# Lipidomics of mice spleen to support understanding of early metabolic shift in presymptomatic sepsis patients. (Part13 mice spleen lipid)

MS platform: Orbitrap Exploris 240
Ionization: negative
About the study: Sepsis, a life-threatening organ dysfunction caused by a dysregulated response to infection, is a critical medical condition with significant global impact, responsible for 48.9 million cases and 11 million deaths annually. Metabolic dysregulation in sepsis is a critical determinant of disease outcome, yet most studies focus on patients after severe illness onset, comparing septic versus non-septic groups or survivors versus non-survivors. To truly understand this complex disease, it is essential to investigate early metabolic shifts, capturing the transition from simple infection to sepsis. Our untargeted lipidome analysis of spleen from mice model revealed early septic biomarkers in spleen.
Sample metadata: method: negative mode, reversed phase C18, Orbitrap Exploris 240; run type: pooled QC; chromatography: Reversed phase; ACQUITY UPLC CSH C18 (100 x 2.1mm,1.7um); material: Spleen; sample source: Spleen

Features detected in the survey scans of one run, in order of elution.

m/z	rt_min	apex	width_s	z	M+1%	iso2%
507.121	9.11	5.2e5	10	1	36	-
936.112	9.11	3.9e5	13	-	-	-
595.098	9.11	3.5e5	10	-	-	-
1030.157	9.12	7.3e5	14	1	44	-
655.068	9.12	6.3e5	9	1	54	-
982.117	9.12	4.8e5	12	-	-	-
203.087	9.12	3.4e5	18	-	-	-
889.197	9.13	1.3e6	9	1	88	84
745.120	9.13	4.9e5	8	-	-	-
777.603	9.13	3.5e5	9	-	-	-
667.141	9.14	7.9e5	11	1	68	53
752.523	9.14	5.5e5	9	1	54	15
983.116	9.15	4.1e5	12	1	63	35
1028.160	9.16	2.5e6	15	1	58	-
981.116	9.16	4.8e5	13	-	-	-
935.112	9.16	3.8e5	14	-	-	-
790.539	9.16	3.2e5	9	-	-	-
1071.167	9.17	1.1e6	11	1	96	92
801.126	9.17	1.1e6	8	1	71	62
1046.173	9.17	3.6e5	10	1	56	-
937.111	9.17	3.4e5	13	1	56	30
221.025	9.18	6.8e5	30	-	-	-
816.516	9.18	5.1e5	16	1	53	14
770.531	9.18	3.5e5	12	-	-	-
766.539	9.18	3.2e5	14	1	50	-
207.976	9.18	2.6e5	22	-	-	-
781.569	9.19	9.9e5	10	1	22	-
1043.177	9.19	4.5e5	10	-	-	-
745.139	9.19	3.5e5	13	-	-	-
909.521	9.20	6.9e5	12	-	-	-
914.534	9.20	5.6e5	12	-	-	-
769.535	9.20	4.3e5	13	-	-	-
878.486	9.20	3.2e5	16	-	-	-
846.547	9.21	2.5e6	12	1	49	15
1044.175	9.21	4.9e5	10	1	93	-
830.522	9.21	4.3e5	11	-	-	-
977.508	9.21	3.4e5	13	1	35	-
1038.477	9.21	2.5e5	12	1	48	-
795.550	9.23	3.6e5	31	-	-	-
1482.091	9.23	3.0e5	10	1	88	-
908.518	9.24	1.3e6	12	-	-	-
768.532	9.24	8.2e5	12	-	-	-
493.242	9.24	5.0e5	40	-	-	-
862.519	9.24	3.1e5	12	1	58	-
976.505	9.25	6.7e5	14	-	-	-
836.518	9.25	2.9e5	13	1	51	41
838.559	9.26	2.0e6	10	1	54	16
371.066	9.27	5.9e5	13	-	-	-
921.150	9.28	4.0e5	8	1	79	70
815.599	9.28	2.9e5	11	1	27	-
915.538	9.28	2.8e5	12	-	-	-
814.596	9.31	5.5e5	12	-	-	-
210.950	9.36	9.1e5	64	-	-	-
256.955	9.36	7.7e5	43	-	-	-
299.002	9.36	4.3e5	43	-	-	-
221.842	9.36	3.3e5	12	-	-	-
219.845	9.38	4.9e5	12	-	-	-
341.049	9.39	2.8e5	13	-	-	-
215.868	9.41	4.7e5	10	-	-	-
249.978	9.41	4.4e5	34	-	-	-
235.926	9.41	4.0e5	10	-	-	-
205.840	9.41	3.6e5	9	-	-	-
239.949	9.41	3.5e5	12	-	-	-
225.897	9.41	3.3e5	3	-	-	-
1043.119	9.41	3.2e5	16	-	-	-
1032.091	9.41	3.1e5	12	1	93	71
877.214	9.42	6.4e5	23	1	83	70
775.547	9.42	3.1e5	16	-	-	-
1199.121	9.42	2.9e5	10	1	99	97
880.214	9.46	2.6e5	20	-	-	-
1002.521	9.47	5.2e5	15	-	-	-
698.513	9.48	1.1e6	10	1	44	13
724.528	9.48	8.4e5	14	1	45	13
796.547	9.49	2.9e5	14	1	37	-
983.135	9.51	1.1e6	14	-	-	-
993.166	9.51	5.1e5	10	-	-	-
856.538	9.51	3.7e5	13	-	-	-
980.132	9.52	1.8e6	14	-	-	-
934.533	9.52	9.9e5	14	1	51	-
794.547	9.52	6.6e5	14	-	-	-
975.263	9.52	3.0e5	12	1	74	64
821.565	9.52	2.8e5	14	-	-	-
1005.220	9.52	2.8e5	10	-	-	-
1070.508	9.52	2.7e5	14	1	67	-
872.563	9.53	1.8e6	14	1	53	15
933.214	9.53	8.5e5	12	1	85	94
1025.203	9.53	5.6e5	15	-	-	-
889.251	9.53	5.4e5	10	1	70	57
940.549	9.53	4.9e5	14	1	49	-
995.075	9.53	4.5e5	11	-	-	-
1011.195	9.53	3.9e5	8	-	-	-
1044.173	9.53	3.4e5	7	-	-	-
1003.524	9.53	3.2e5	14	-	-	-
1013.191	9.53	2.9e5	12	-	-	-
1032.117	9.53	2.5e5	8	1	62	-
655.068	9.54	6.2e5	10	-	-	-
656.069	9.54	4.3e5	9	-	-	-
657.067	9.54	3.7e5	8	1	53	-
976.099	9.54	3.1e5	14	-	-	-
994.169	9.54	2.9e5	8	1	64	-
982.135	9.55	2.0e6	14	-	-	-
1008.123	9.55	1.7e6	15	1	62	-
981.137	9.55	1.5e6	14	-	-	-
990.166	9.55	1.4e6	10	1	82	59
984.133	9.55	7.5e5	13	1	46	23
937.209	9.55	3.3e5	10	-	-	-
1011.122	9.55	2.9e5	16	-	-	-
1004.219	9.55	2.5e5	10	-	-	-
1043.179	9.56	3.7e5	12	-	-	-
1012.195	9.56	3.6e5	10	-	-	-
889.197	9.57	2.0e6	10	1	89	79
922.151	9.57	1.5e6	10	-	-	-
876.145	9.57	1.1e6	10	-	-	-
745.115	9.57	6.2e5	9	1	74	56
956.122	9.57	3.5e5	11	1	65	-
1045.171	9.57	2.9e5	10	-	-	-
668.142	9.57	2.6e5	8	1	64	-
863.163	9.59	1.6e6	8	1	82	67
202.079	9.59	1.4e6	14	1	13	-
877.143	9.59	1.1e6	9	1	56	28
1010.122	9.59	5.6e5	16	-	-	-
936.210	9.59	4.8e5	12	-	-	-
925.148	9.59	4.7e5	8	1	42	20
667.141	9.59	3.6e5	10	-	-	-
972.106	9.60	2.2e6	14	-	-	-
1006.124	9.60	2.1e6	15	1	82	-
975.104	9.60	6.4e5	12	-	-	-
960.077	9.60	5.7e5	10	1	78	-
389.076	9.60	2.4e5	10	1	41	-
977.170	9.61	1.9e6	12	1	80	71
970.203	9.61	1.6e6	12	1	86	76
203.087	9.61	4.2e5	14	-	-	-
849.110	9.61	3.6e5	9	-	-	-
850.112	9.61	3.3e5	8	1	77	47
921.150	9.62	2.0e6	10	-	-	-
970.108	9.62	1.9e6	14	1	77	-
996.094	9.62	1.6e6	13	1	92	-
923.149	9.62	1.5e6	9	1	56	-
875.145	9.62	1.3e6	10	-	-	-
801.127	9.62	1.3e6	12	-	-	-
962.079	9.62	8.3e5	12	1	54	56
985.223	9.62	3.7e5	12	-	-	-
998.094	9.63	1.8e6	12	1	72	44
973.106	9.63	1.5e6	14	1	73	-
981.226	9.63	1.1e6	11	-	-	-
760.528	9.64	2.7e5	9	1	50	-
595.101	9.65	1.1e6	12	1	52	42
1017.202	9.65	4.3e5	10	-	-	-
750.543	9.66	1.1e6	12	1	52	-
982.227	9.66	1.1e6	11	1	97	55
802.127	9.66	9.5e5	12	-	-	-
774.544	9.66	6.6e5	10	-	-	-
1081.145	9.66	5.0e5	8	1	92	58
1080.144	9.66	4.2e5	10	-	-	-
1051.194	9.66	3.2e5	7	1	82	85
1095.219	9.67	6.4e5	10	1	101	102
1018.203	9.67	4.5e5	9	-	-	-
1070.114	9.67	4.1e5	8	1	101	104
1019.200	9.69	5.7e5	10	1	63	-
1098.216	9.70	3.9e5	12	1	65	-
775.548	9.70	3.2e5	10	-	-	-
788.544	9.73	2.4e6	12	1	45	-
572.481	9.73	1.8e6	8	1	42	-
766.539	9.73	1.6e6	10	1	47	14
599.500	9.74	9.3e5	7	1	38	10
661.369	9.74	4.2e5	8	1	36	64
671.398	9.75	4.0e5	8	1	44	31
574.479	9.76	5.5e5	8	1	38	-
650.498	9.77	1.1e6	7	1	39	7
493.242	9.77	3.9e5	43	-	-	-
1247.102	9.77	3.1e5	10	1	103	105
1013.089	9.78	1.5e6	8	1	96	96
743.139	9.78	1.3e6	10	1	70	57
877.214	9.79	7.5e5	10	1	88	69
995.076	9.79	6.7e5	11	-	-	-
1050.151	9.79	4.5e5	12	1	88	80
790.145	9.79	3.7e5	10	1	73	41
239.949	9.79	3.0e5	3	-	-	-
225.897	9.79	2.5e5	4	-	-	-
937.182	9.79	2.4e5	13	-	-	-
461.116	9.80	1.1e6	11	1	41	28
593.122	9.80	9.6e5	10	-	-	-
789.144	9.80	4.4e5	10	-	-	-
941.209	9.80	2.8e5	12	1	89	110
990.566	9.80	2.5e5	13	1	73	-
858.526	9.81	7.1e5	11	1	60	17
844.562	9.81	3.8e5	12	-	-	-
922.578	9.82	1.1e6	11	1	53	16
984.549	9.82	5.7e5	12	1	54	24
1052.535	9.82	3.2e5	13	-	-	-
1131.133	9.82	2.4e5	14	1	106	93
297.047	9.83	7.9e5	16	1	22	16
997.077	9.83	6.3e5	13	-	-	-
594.123	9.83	5.5e5	8	1	47	23
920.497	9.83	5.3e5	10	1	50	-
968.178	9.83	4.5e5	12	1	90	45
507.121	9.83	4.5e5	9	1	40	-
445.085	9.83	3.5e5	10	-	-	-
878.130	9.83	2.9e5	11	-	-	-
879.126	9.85	2.8e5	12	1	57	-
998.076	9.87	5.7e5	13	-	-	-
992.074	9.87	5.5e5	9	1	87	88
1042.123	9.88	5.8e5	25	1	59	-
989.046	9.88	2.6e5	9	1	70	48
963.119	9.89	1.6e6	10	1	87	76
1037.120	9.89	1.0e6	10	1	86	84
977.152	9.89	1.0e6	10	1	77	71
1056.043	9.90	5.5e5	12	1	94	102
898.578	9.90	3.3e5	15	1	57	19
986.044	9.91	5.6e5	10	1	67	77
999.075	9.91	3.5e5	12	-	-	-
1027.161	9.92	2.3e6	10	1	65	37
1048.012	9.92	8.9e5	9	1	67	56
966.113	9.92	8.1e5	12	1	62	-
982.044	9.92	5.8e5	10	1	84	104
880.607	9.93	1.2e6	10	1	52	15
1141.153	9.93	8.0e5	10	1	56	-
954.122	9.93	7.7e5	12	-	-	-
1046.013	9.93	6.6e5	10	1	81	-
690.508	9.93	4.3e5	11	-	-	-
1061.138	9.94	3.6e5	9	1	102	-
1139.154	9.95	7.1e5	9	1	94	-
1088.155	9.95	4.9e5	7	1	96	89
1063.135	9.95	4.5e5	10	1	74	56
947.178	9.96	5.5e5	18	1	75	-
1032.090	9.96	3.1e5	29	-	-	-
1113.135	9.96	3.0e5	9	1	86	92
205.840	9.98	3.3e5	21	-	-	-
976.133	9.98	3.1e5	9	-	-	-
215.868	9.98	2.8e5	14	-	-	-
207.837	9.99	3.2e5	18	-	-	-
968.103	10.00	5.1e5	10	1	58	54
221.842	10.00	3.8e5	31	-	-	-
793.554	10.01	4.3e5	22	-	-	-
958.070	10.01	2.7e5	9	1	65	65
219.845	10.02	6.3e5	30	-	-	-
736.528	10.03	2.8e5	13	-	-	-
1088.125	10.07	2.5e5	11	-	-	-
1097.198	10.09	1.5e6	10	1	97	91
1019.182	10.10	1.9e6	11	1	94	-
1082.119	10.10	8.9e5	8	1	97	89
997.096	10.10	2.6e5	8	-	-	-
1021.183	10.12	2.5e6	12	1	66	-
1074.093	10.12	1.1e6	15	1	72	49
1053.168	10.12	1.0e6	14	1	88	80
1072.095	10.12	1.0e6	15	-	-	-
1046.200	10.12	7.1e5	10	1	95	84
977.174	10.12	2.8e5	9	1	89	94
743.139	10.13	2.0e6	14	1	72	59
983.205	10.13	1.8e6	16	1	89	83
748.528	10.13	7.9e5	11	1	58	-
946.183	10.13	2.6e5	11	-	-	-
1011.154	10.16	4.2e5	10	-	-	-
945.183	10.16	4.2e5	11	-	-	-
944.186	10.16	3.4e5	11	-	-	-
595.101	10.17	1.6e6	9	1	59	34
1029.190	10.17	8.2e5	5	1	99	-
1128.035	10.17	4.9e5	11	1	85	72
943.185	10.17	3.5e5	12	-	-	-
727.107	10.17	3.1e5	10	1	71	56
1126.035	10.17	2.6e5	12	1	85	-
805.104	10.18	1.6e6	10	1	51	29
1073.095	10.18	9.0e5	16	-	-	-
1102.087	10.18	8.8e5	11	1	69	46
817.157	10.18	7.1e5	10	1	77	62
1092.059	10.18	7.0e5	12	1	95	74
1091.062	10.18	5.7e5	11	-	-	-
1136.065	10.18	5.3e5	12	1	102	-
1090.059	10.18	4.0e5	10	-	-	-
724.528	10.18	3.9e5	12	1	48	-
1141.064	10.18	3.0e5	10	-	-	-
766.538	10.18	2.5e5	11	-	-	-
1007.165	10.20	2.5e6	10	1	90	81
1003.170	10.20	1.3e6	9	1	60	48
1138.064	10.20	8.7e5	10	1	61	-
1081.189	10.20	7.2e5	10	1	60	-
1037.119	10.20	6.8e5	10	1	92	-
1127.166	10.20	6.5e5	10	1	89	82
1001.172	10.21	9.6e5	10	1	94	-
1100.089	10.21	7.6e5	10	1	103	-
921.150	10.21	5.0e5	9	-	-	-
898.578	10.22	8.0e5	14	-	-	-
1079.188	10.23	8.1e5	9	1	88	-
1036.118	10.23	5.7e5	9	-	-	-
960.549	10.23	4.5e5	12	1	56	23
1140.062	10.23	4.5e5	12	-	-	-
1028.536	10.23	3.0e5	12	1	50	-
922.151	10.24	3.9e5	9	1	92	54
966.564	10.24	2.9e5	10	1	41	-
1105.083	10.24	2.5e5	11	-	-	-
899.581	10.25	4.1e5	12	-	-	-
820.562	10.26	3.1e5	10	1	51	-
716.523	10.28	2.0e6	15	1	43	-
1065.136	10.29	3.4e5	10	-	-	-
953.122	10.30	1.6e6	12	1	91	84
1139.154	10.30	6.0e5	9	1	103	106
1198.029	10.31	8.1e5	7	1	78	68
856.606	10.31	7.1e5	18	1	54	-
935.112	10.31	6.8e5	11	-	-	-
1113.138	10.31	2.5e5	11	-	-	-
1063.137	10.33	6.5e5	10	1	72	-
1187.135	10.33	6.0e5	8	1	95	100
1089.162	10.33	6.0e5	7	1	99	65
1206.061	10.33	3.4e5	9	1	106	-
1061.138	10.34	5.2e5	10	1	89	-
1153.031	10.34	3.1e5	9	1	88	59
1151.032	10.34	2.5e5	9	1	82	-
1188.000	10.34	2.5e5	6	1	71	82
1196.031	10.35	4.6e5	8	1	99	-
1201.028	10.35	3.3e5	7	1	62	29
936.111	10.37	8.9e5	10	1	80	67
928.079	10.37	7.5e5	5	1	69	50
926.081	10.37	6.6e5	5	1	77	-
918.052	10.37	2.5e5	5	1	79	65
917.186	10.38	1.2e6	5	1	74	62
977.168	10.39	6.1e5	5	1	77	66
903.152	10.39	4.1e5	6	1	71	68
988.043	10.39	3.0e5	4	1	59	43
996.086	10.40	6.7e5	7	1	78	86
1006.122	10.40	6.1e5	5	1	89	68
972.203	10.41	2.9e5	6	1	63	-
1128.171	10.42	3.8e5	5	-	-	-
736.528	10.43	7.6e5	10	1	55	-
945.183	10.43	5.4e5	7	1	64	-
943.184	10.43	5.1e5	7	-	-	-
944.185	10.43	4.9e5	6	-	-	-
440.889	10.43	3.1e5	37	-	-	-
1144.081	10.45	4.3e5	6	-	-	-
995.077	10.45	3.7e5	8	-	-	-
1128.116	10.45	3.2e5	6	-	-	-
748.135	10.46	9.2e5	10	-	-	-
789.144	10.46	7.6e5	11	-	-	-
463.113	10.46	5.6e5	10	1	45	-
1142.082	10.46	5.4e5	8	-	-	-
791.143	10.46	5.4e5	8	-	-	-
672.099	10.46	3.4e5	5	-	-	-
1146.086	10.46	3.2e5	6	-	-	-
1140.083	10.46	2.6e5	5	1	91	-
1011.201	10.47	1.1e6	9	1	98	85
889.196	10.47	9.4e5	10	1	87	76
1101.213	10.47	5.8e5	7	-	-	-
1072.155	10.47	3.6e5	18	-	-	-
673.098	10.47	2.5e5	4	-	-	-
1013.090	10.47	2.5e5	6	-	-	-
875.145	10.48	1.4e6	8	1	77	-
507.121	10.48	9.7e5	9	1	42	31
970.189	10.48	6.3e5	8	1	58	-
1127.118	10.48	3.9e5	7	-	-	-
1133.129	10.48	3.0e5	7	-	-	-
913.203	10.48	2.9e5	7	-	-	-
1175.157	10.48	2.5e5	6	-	-	-
461.116	10.49	2.2e6	9	1	41	-
1131.124	10.49	5.2e5	13	-	-	-
1167.121	10.49	4.7e5	21	-	-	-
792.142	10.49	3.1e5	8	-	-	-
749.134	10.49	3.0e5	11	-	-	-
671.100	10.50	5.2e5	11	-	-	-
790.145	10.50	5.0e5	7	-	-	-
1147.198	10.50	4.0e5	20	-	-	-
1069.144	10.50	3.5e5	17	-	-	-
372.901	10.50	2.7e5	39	-	-	-
339.200	10.50	2.5e5	74	-	-	-
822.154	10.51	8.6e5	7	-	-	-
1056.246	10.51	6.5e5	12	-	-	-
1071.152	10.51	5.0e5	18	-	-	-
1048.238	10.51	4.9e5	12	-	-	-
223.022	10.51	3.7e5	6	-	-	-
951.233	10.51	3.1e5	6	-	-	-
1141.139	10.51	3.1e5	12	-	-	-
1005.241	10.51	2.6e5	5	-	-	-
1026.367	10.52	1.3e6	6	1	96	-
1025.366	10.52	1.0e6	5	-	-	-
804.197	10.52	7.6e5	10	-	-	-
203.082	10.52	6.3e5	12	-	-	-
1025.436	10.52	5.7e5	10	-	-	-
729.177	10.52	4.7e5	12	-	-	-
1029.391	10.52	4.6e5	6	-	-	-
1032.470	10.52	3.5e5	12	-	-	-
1138.140	10.52	3.2e5	15	-	-	-
203.087	10.53	1.6e6	11	-	-	-
298.047	10.53	1.5e6	10	-	-	-
257.067	10.53	2.9e5	10	-	-	-
1155.132	10.54	6.0e5	6	1	66	-
1145.198	10.54	5.5e5	16	1	97	-
1080.179	10.54	5.4e5	21	-	-	-
256.817	10.54	4.4e5	10	-	-	-
1070.144	10.54	4.2e5	16	-	-	-
1168.119	10.54	3.9e5	22	-	-	-
952.233	10.54	3.9e5	14	-	-	-
1086.249	10.54	3.8e5	12	1	107	94
1007.245	10.54	3.0e5	7	-	-	-
1108.176	10.54	2.7e5	7	-	-	-
1026.109	10.55	1.4e6	10	1	93	54
1059.231	10.55	9.2e5	10	1	82	89
1050.252	10.55	8.2e5	11	-	-	-
1123.137	10.55	8.1e5	8	-	-	-
1122.138	10.55	7.1e5	8	-	-	-
1137.247	10.55	7.0e5	13	1	104	99
1166.121	10.55	6.8e5	23	-	-	-
203.074	10.55	6.7e5	12	-	-	-
